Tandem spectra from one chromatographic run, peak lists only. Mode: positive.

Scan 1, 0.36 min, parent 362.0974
182.034, 999
191.039, 865
279.037, 699
261.027, 676
272.064, 381
201.007, 372
219.017, 355
145.051, 349
127.038, 325
161.028, 323
321.048, 313
200.042, 306
97.029, 288
237.028, 286
281.069, 260
163.060, 252
158.998, 217
170.998, 215
182.994, 205
213.006, 197
263.058, 192
347.097, 184
177.009, 183
189.009, 174
170.035, 167
179.041, 150
192.041, 133
98.977, 129
173.031, 122
344.092, 118
207.022, 115
140.022, 114
152.023, 113
143.001, 106
109.033, 90
203.025, 88

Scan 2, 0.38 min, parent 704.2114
365.106, 999
362.097, 354
163.061, 147
366.109, 63
325.113, 60
353.091, 53
145.050, 47
272.064, 34

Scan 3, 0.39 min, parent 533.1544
362.096, 999
272.065, 459
353.091, 439
191.040, 395
200.043, 356
263.060, 322
182.033, 202
281.070, 191
279.040, 184
321.049, 169
344.087, 135
363.098, 91
261.030, 81
381.069, 76
363.059, 66
242.055, 63
332.084, 62
152.024, 39
273.068, 38
251.062, 33
323.088, 33
192.041, 32
264.057, 30

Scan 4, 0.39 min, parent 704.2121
365.106, 999
362.097, 354
163.061, 144
325.114, 59
353.092, 57
366.109, 56
145.049, 51
363.099, 34

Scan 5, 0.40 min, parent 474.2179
132.102, 999
86.097, 430
133.107, 151
145.051, 133
163.059, 118
127.039, 110
208.054, 93
318.112, 85
146.056, 73
226.073, 72
132.075, 67
221.017, 66
135.046, 65
208.079, 65
134.042, 63
176.069, 63
255.077, 60
271.073, 57
227.107, 55
91.042, 53
194.079, 51
294.099, 49

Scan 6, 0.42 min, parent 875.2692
362.097, 999
533.155, 118
363.099, 88
533.657, 45
353.093, 42

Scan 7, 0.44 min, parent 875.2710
362.097, 999
533.155, 136
363.100, 81
353.092, 43
533.655, 41

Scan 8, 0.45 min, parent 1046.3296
362.096, 999
533.154, 411
533.657, 142
365.106, 139
363.100, 85
325.114, 61
534.157, 58
163.060, 50
360.154, 38
343.122, 32

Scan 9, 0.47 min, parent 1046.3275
362.097, 999
533.154, 412
533.654, 191
365.105, 146
325.113, 67
163.061, 57
363.096, 55
343.124, 43
534.158, 36

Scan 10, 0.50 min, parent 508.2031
166.086, 999
120.081, 979
149.061, 95
167.090, 94
365.104, 84
121.085, 84
131.050, 59
191.037, 55
107.052, 49
120.119, 36
138.055, 31

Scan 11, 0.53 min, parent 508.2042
120.081, 999
166.086, 558
365.112, 119
167.091, 60
121.084, 56
127.038, 51
204.088, 48
191.037, 39
190.033, 36
85.030, 34

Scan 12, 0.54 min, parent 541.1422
277.002, 999
397.043, 449
271.043, 327
127.040, 320
379.030, 259
145.051, 231
289.001, 218
234.991, 183
97.029, 180
370.084, 154
295.011, 147
280.050, 119
398.048, 115
210.969, 114
365.107, 108
228.978, 105
337.031, 104
198.967, 102
399.049, 99
380.035, 96
216.984, 89
362.094, 81
86.034, 80
300.999, 77
319.010, 75
270.047, 72
278.003, 72
279.003, 72
296.012, 72
457.049, 71
517.087, 69
190.017, 69
186.079, 68
185.017, 62
337.103, 62
138.054, 62

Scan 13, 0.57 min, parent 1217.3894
533.154, 999
362.096, 975
533.657, 443
365.105, 245
534.160, 144
876.287, 125
343.125, 124
704.212, 108
704.714, 100
363.104, 97
325.110, 85
360.147, 57
366.146, 46
163.061, 46
361.160, 45
705.214, 34
707.228, 33
877.294, 32

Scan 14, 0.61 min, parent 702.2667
362.097, 999
163.060, 349
325.116, 146
145.050, 132
365.107, 121
353.093, 108
272.066, 86
363.097, 77
343.120, 55
281.069, 50
191.037, 47
263.058, 41

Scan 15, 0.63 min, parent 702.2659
362.097, 999
163.060, 338
365.106, 176
353.093, 167
145.050, 151
325.112, 121
272.064, 88
281.069, 79
343.125, 67
164.064, 53
363.097, 52
263.056, 46
344.088, 44
127.038, 38

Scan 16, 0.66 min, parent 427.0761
261.029, 999
279.036, 924
189.007, 172
219.016, 155
171.002, 147
201.005, 118
237.025, 115
207.025, 104
362.091, 101
185.017, 94
203.024, 93
182.033, 91
134.024, 90
236.129, 80
242.985, 80
97.024, 79
321.049, 75
243.057, 70
126.015, 67
280.041, 66
193.046, 63
240.024, 62
373.016, 62
200.043, 62
269.023, 61
258.047, 60
348.093, 59
144.980, 59
205.036, 59
173.000, 57
198.019, 57
98.974, 56
262.026, 56
267.164, 56
297.050, 53
168.077, 52

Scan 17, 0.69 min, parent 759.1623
483.103, 999
603.143, 854
321.049, 607
435.057, 436
279.039, 425
417.049, 378
261.030, 308
322.055, 228
437.057, 201
604.142, 139
393.074, 130
419.032, 119
487.100, 99
303.979, 94
484.130, 89
418.053, 76
436.057, 73
484.103, 73
262.032, 73
221.050, 65
471.057, 65
534.526, 65
204.083, 63
504.083, 63
543.127, 61
519.096, 60
614.935, 60
416.939, 59
722.061, 58
640.912, 54
191.031, 54
509.065, 54
479.045, 53

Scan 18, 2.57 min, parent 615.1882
337.103, 999
338.107, 368
301.072, 152
279.099, 59
364.958, 55

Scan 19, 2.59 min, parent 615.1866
337.104, 999
301.072, 217
338.110, 199
279.102, 74
339.107, 60
116.068, 31

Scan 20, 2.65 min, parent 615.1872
337.104, 999
301.072, 145
338.110, 122
466.029, 106
482.474, 90
338.144, 86
186.031, 75
156.015, 73
214.068, 66
494.576, 65
370.451, 65
302.080, 64
323.053, 63
464.447, 63
398.874, 61
270.118, 59
382.191, 59
405.021, 57
485.026, 56
514.782, 56
392.408, 55
407.455, 54
509.134, 53

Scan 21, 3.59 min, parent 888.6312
286.180, 999
211.146, 399
183.151, 351
219.110, 323
189.122, 215
287.189, 109
201.083, 107
190.130, 101
212.142, 99
753.075, 88
184.152, 82
185.110, 82
576.272, 82
885.417, 80
882.132, 78
371.190, 76
103.055, 71
477.191, 69
823.383, 69
312.182, 69
478.688, 67
102.071, 67
852.054, 67
858.370, 64
305.083, 63
747.837, 63
719.319, 62
503.196, 62

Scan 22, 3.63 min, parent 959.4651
286.176, 999
287.180, 310
183.148, 303
211.144, 274
858.905, 95
385.242, 85
887.912, 80
859.400, 71
184.153, 62
102.056, 61
712.560, 54
189.122, 53
858.409, 48
955.420, 48
302.168, 46
751.919, 45
800.887, 43
830.406, 40
153.067, 39
826.367, 39
171.120, 36
728.403, 34
117.067, 34
766.386, 34
905.203, 33
743.863, 33
888.694, 32
500.315, 32
342.669, 31
387.264, 31
561.299, 31
629.964, 31
484.767, 30
730.348, 30
859.128, 30

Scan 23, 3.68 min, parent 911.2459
286.177, 999
183.150, 458
211.145, 231
287.180, 146
233.168, 138
120.082, 107
261.159, 101
189.123, 79
184.155, 69
288.185, 62
385.257, 58
240.141, 51
332.197, 50
233.076, 49
171.077, 48
420.961, 39
330.141, 39
234.167, 37
676.318, 35
191.116, 34
201.089, 34
854.828, 34
226.156, 34
755.341, 34
854.411, 33
411.881, 32
454.752, 32
174.104, 32

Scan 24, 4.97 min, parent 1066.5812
226.118, 999
211.146, 546
183.149, 528
217.134, 315
436.256, 292
410.241, 284
598.301, 283
198.121, 221
323.170, 214
136.075, 198
354.175, 190
889.551, 189
453.239, 185
566.325, 178
268.163, 176
169.132, 173
629.318, 172
344.193, 169
340.176, 153
204.088, 152
578.291, 151
776.464, 147
716.370, 146
511.292, 145
227.118, 143
367.227, 140
480.316, 140
233.127, 136
339.244, 134
245.126, 132
698.360, 127
195.076, 124
507.223, 122
120.079, 121
325.187, 117
318.145, 117

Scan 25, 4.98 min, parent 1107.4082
226.119, 999
211.145, 586
183.148, 447
323.172, 258
198.122, 255
410.239, 240
245.130, 234
473.239, 225
136.075, 211
453.245, 190
169.134, 187
268.170, 186
324.228, 181
344.194, 181
110.071, 176
436.254, 176
566.326, 166
716.369, 163
340.157, 159
169.094, 150
354.174, 146
367.236, 143
408.258, 142
184.154, 127
217.135, 127
197.132, 118
261.118, 118
578.304, 117
327.166, 117
310.208, 116
511.298, 115
470.243, 114
233.126, 112
572.320, 112
437.221, 106
199.145, 106

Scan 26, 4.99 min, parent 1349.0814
226.119, 999
211.145, 420
183.149, 386
436.254, 294
268.163, 275
323.171, 271
480.320, 232
624.371, 203
367.233, 172
453.244, 152
282.179, 144
975.574, 139
889.549, 124
572.319, 121
245.129, 121
198.124, 117
169.096, 113
410.238, 112
473.250, 112
1144.629, 110
1030.542, 104
470.247, 103
339.240, 102
318.143, 101
454.248, 100
354.178, 99
342.182, 92
136.075, 91
327.169, 91
340.172, 89
408.259, 89
511.288, 87
1143.660, 85
227.120, 85
336.158, 84
666.361, 84

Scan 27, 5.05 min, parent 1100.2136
226.119, 999
211.145, 465
183.149, 367
436.255, 304
136.076, 230
200.142, 200
473.238, 193
511.281, 190
245.128, 184
169.133, 183
437.218, 180
323.175, 177
578.305, 174
169.095, 165
327.166, 158
217.131, 149
339.204, 149
776.472, 149
570.287, 144
354.175, 144
268.166, 143
324.225, 137
388.160, 133
410.241, 130
282.181, 129
697.366, 129
367.232, 127
862.475, 126
629.334, 126
227.103, 126
110.072, 125
480.314, 122
198.126, 121
437.268, 119
566.335, 118
509.310, 117

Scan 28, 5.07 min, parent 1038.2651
226.118, 999
183.151, 407
198.125, 352
578.298, 268
233.127, 260
340.165, 257
624.364, 252
211.145, 251
136.076, 243
339.203, 234
436.252, 233
169.132, 219
511.285, 213
453.250, 208
245.127, 190
566.325, 185
408.255, 181
327.164, 175
367.233, 175
226.154, 172
268.165, 170
227.123, 170
298.176, 169
465.208, 162
470.246, 155
309.155, 152
217.134, 152
579.299, 152
683.376, 150
572.312, 149
437.251, 148
86.097, 147
1030.528, 147
129.102, 146
228.131, 145
227.098, 141

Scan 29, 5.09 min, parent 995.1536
226.118, 999
183.148, 446
323.172, 309
198.127, 253
211.146, 251
268.166, 202
136.074, 200
436.251, 193
327.164, 189
473.237, 187
340.178, 184
453.244, 183
169.131, 181
511.285, 181
110.070, 174
217.139, 171
197.129, 161
227.123, 158
624.370, 156
115.087, 156
410.236, 154
776.451, 151
889.541, 148
367.232, 140
245.128, 138
354.175, 138
507.231, 137
233.129, 137
226.154, 134
470.246, 132
309.158, 129
697.372, 128
598.306, 126
282.180, 120
318.143, 119
566.325, 117

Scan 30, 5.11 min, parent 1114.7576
226.118, 999
436.257, 426
183.148, 371
198.123, 337
211.144, 305
340.161, 249
410.236, 226
227.109, 216
169.133, 202
339.238, 193
136.079, 191
323.171, 184
318.146, 184
169.095, 180
453.238, 176
721.424, 174
252.110, 167
550.300, 167
572.824, 163
268.161, 162
309.158, 154
465.211, 149
727.928, 149
314.152, 142
408.261, 142
616.344, 141
511.285, 137
110.072, 132
197.127, 130
367.232, 124
209.095, 124
678.383, 122
226.158, 122
354.183, 121
243.149, 120
243.109, 115

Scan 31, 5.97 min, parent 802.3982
337.276, 999
556.302, 664
538.283, 269
557.300, 170
338.278, 162
140.070, 152
586.311, 147
294.069, 118
766.365, 108
122.060, 105
152.071, 104
170.086, 102
188.096, 90
218.137, 86
181.094, 79
130.069, 75
587.306, 74
604.337, 73
686.518, 71
591.091, 70
153.079, 70
337.105, 70
237.080, 68
474.246, 68
268.053, 67
566.825, 66
184.069, 65
686.716, 65
237.181, 64
412.082, 64
350.136, 63
628.908, 61
753.999, 61
237.996, 60
323.170, 59
452.894, 59

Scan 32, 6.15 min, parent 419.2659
265.133, 999
247.123, 382
229.108, 136
211.101, 90
283.140, 74
285.062, 71
266.159, 69
333.166, 48
147.080, 46
338.203, 46
181.052, 45
349.116, 42
233.014, 39
353.192, 36
203.928, 35
175.974, 35
245.964, 34
256.986, 34
320.999, 34
248.122, 34
194.868, 34
327.069, 33
284.147, 33
362.186, 33
341.016, 32
395.057, 32

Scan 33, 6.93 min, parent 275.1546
275.154, 999
257.141, 373
239.133, 192
258.144, 91
240.149, 52
157.087, 38
157.057, 36
136.928, 33
131.005, 32
273.166, 31
223.155, 31
135.030, 31
259.167, 31
230.246, 29
215.234, 28
226.161, 27
223.104, 25
272.021, 25
229.001, 25
265.925, 24
225.109, 23

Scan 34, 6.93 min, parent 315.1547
275.153, 999
293.165, 399
257.143, 274
149.061, 216
311.175, 115
105.032, 113
239.132, 109
258.148, 96
253.091, 62
294.165, 61
271.098, 56
219.172, 47
240.141, 45
235.064, 44
273.121, 41
130.975, 40
82.044, 37
288.113, 37
158.926, 37
291.133, 35
128.984, 35
95.089, 33
126.055, 32
174.989, 32
207.031, 32

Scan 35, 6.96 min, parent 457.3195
275.153, 999
293.164, 398
257.142, 169
276.157, 147
239.132, 111
311.175, 81
294.167, 79
277.186, 57

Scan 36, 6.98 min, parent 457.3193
275.152, 999
293.163, 532
257.141, 294
276.155, 198
239.132, 146
277.188, 98
294.165, 91
311.176, 75

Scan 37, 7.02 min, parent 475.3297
275.152, 999
293.163, 262
239.129, 183
257.144, 170
276.156, 120
311.172, 63
439.300, 61
258.153, 59
473.344, 55
294.169, 50
279.050, 48
97.102, 46
297.000, 42
345.274, 41
253.034, 40
156.934, 39
113.057, 38
219.001, 34
347.979, 34
249.065, 33
475.325, 33
359.248, 32
430.099, 32
261.922, 32
278.157, 32
418.320, 32
279.192, 31

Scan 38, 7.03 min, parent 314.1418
275.155, 999
293.165, 668
149.059, 429
239.128, 355
257.142, 320
105.033, 245
271.100, 121
273.114, 86
116.973, 84
291.123, 82
152.028, 77
270.893, 72
277.180, 72
276.155, 69
197.175, 68
174.988, 67
179.097, 64
250.135, 64
312.321, 64
162.049, 63
148.966, 62
215.866, 62
138.981, 61
254.132, 61
255.117, 61
160.009, 60
158.958, 58
235.061, 57
269.089, 56
130.982, 55
297.151, 53
205.061, 52
278.152, 52
204.058, 52
291.049, 51
298.158, 51

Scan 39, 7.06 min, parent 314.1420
275.153, 999
257.143, 357
293.169, 302
149.062, 152
276.154, 128
261.136, 89
254.113, 85
152.996, 84
240.131, 81
294.168, 79
233.069, 77
239.134, 77
105.034, 72
311.174, 70
273.111, 65
201.973, 64
275.337, 60
215.048, 58
106.038, 54
277.155, 54
149.017, 53
187.005, 53
209.052, 53
115.038, 52
185.017, 50
205.075, 49
219.026, 49
193.154, 48
309.139, 46
146.971, 46
209.019, 45
95.030, 45
119.083, 44
292.119, 44
116.973, 44
222.033, 42

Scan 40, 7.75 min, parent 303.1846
303.184, 999
285.176, 320
267.160, 184
286.177, 60
105.086, 54
197.125, 52
149.015, 48
268.166, 46
151.034, 45
165.056, 40
180.921, 38
189.106, 37
150.064, 36
201.042, 36
143.083, 35
133.099, 35
187.147, 34
246.118, 33
220.899, 31

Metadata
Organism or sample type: Homo sapiens
Mass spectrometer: maXis
Material: breast milk
Method: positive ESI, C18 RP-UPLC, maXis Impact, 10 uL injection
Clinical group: healthy
Extract: methanol-water (4:1)
Keywords: breast milk, GNPS, SEED CMI
Accession: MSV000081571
